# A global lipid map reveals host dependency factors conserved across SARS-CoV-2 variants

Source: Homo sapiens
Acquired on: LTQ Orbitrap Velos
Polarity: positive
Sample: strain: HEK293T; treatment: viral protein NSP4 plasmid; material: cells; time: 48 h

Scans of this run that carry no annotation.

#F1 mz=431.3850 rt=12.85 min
MAJOR, > 20 %	123.0919,223.1574,235.2015,263.1943,267.3036,271.0617,281.3208,296.2038,311.3721,318.9292,321.1101,341.2279,343.1470,348.9083,361.1859,369.2046,371.4153,372.1203,400.3022,403.3792,412.9285,414.3838

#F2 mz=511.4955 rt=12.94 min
MAJOR, > 20 %	254.2476,271.2756,453.4406
MINOR, ≤ 20 %	123.1326,128.9540,131.9518,145.1759,240.2328,253.2662,276.3287,294.9196,417.1131,440.8148,491.9255,511.4926

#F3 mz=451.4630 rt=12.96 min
MAJOR, > 20 %	391.2823,433.2451,434.3268
MINOR, ≤ 20 %	111.1306,168.0777,212.1186,219.2509,275.1809,279.2696,307.8561,313.3003,321.2233,337.4000,352.3010,363.6654,367.8557,369.2444,383.1367,393.2165,407.1718,419.4104,445.3465

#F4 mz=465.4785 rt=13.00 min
MAJOR, > 20 %	383.1266,447.4740
MINOR, ≤ 20 %	136.0875,138.1457,162.0581,191.1832,196.9455,273.1549,279.3044,283.2661,299.1952,327.3616,375.7469,377.4531,386.9966,392.4119,395.4486,404.4311,407.3042,420.9975,429.4355,432.2230

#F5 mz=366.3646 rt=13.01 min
MAJOR, > 20 %	100.0932,101.0867,266.2633,282.3146,283.3004
MINOR, ≤ 20 %	95.0988,125.1656,126.0080,136.1537,149.0013,163.1953,169.1636,196.2194,197.2306,199.2180,239.2533,249.2892,254.2926,267.3250,281.3217,308.2885,348.3546

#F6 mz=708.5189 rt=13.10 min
MAJOR, > 20 %	536.5555,554.6313
MINOR, ≤ 20 %	542.2227,626.8318,649.6672,690.5620,691.5482

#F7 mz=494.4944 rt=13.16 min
MAJOR, > 20 %	476.5529,477.5358
MINOR, ≤ 20 %	252.2968,297.2060,312.3037,364.3790,408.1021,408.9979,432.6959,436.2975,439.1926,447.3165,483.1701

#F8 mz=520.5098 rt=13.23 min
MAJOR, > 20 %	502.5484,503.5093
MINOR, ≤ 20 %	237.2329,252.2250,293.2840

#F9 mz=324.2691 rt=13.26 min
MAJOR, > 20 %	324.2688
MINOR, ≤ 20 %	108.9931,129.0738,135.0813,191.9072,246.0463,299.1860,302.8912,320.3752

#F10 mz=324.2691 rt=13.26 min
MAJOR, > 20 %	134.8285,210.2058,281.0059,306.2892,307.1606
MINOR, ≤ 20 %	88.0732,100.0695,123.0778,131.1093,140.0816,149.1447,164.0901,180.2081,239.0357,263.7817,279.3009,282.0457,308.2954

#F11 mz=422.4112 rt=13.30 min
MAJOR, > 20 %	185.2043,195.0537,228.2740,338.1619,363.6793,364.4458,394.2523,404.3473,405.4418,413.2791
MINOR, ≤ 20 %	120.9368,139.0656,227.1333,245.2610,262.1712,268.2897,314.2791,347.2978,362.4272,366.6756,377.8247,380.2845

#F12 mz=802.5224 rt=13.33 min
MAJOR, > 20 %	542.4917,640.4688
MINOR, ≤ 20 %	120.9664,184.0736,185.0425,283.0207,520.5094
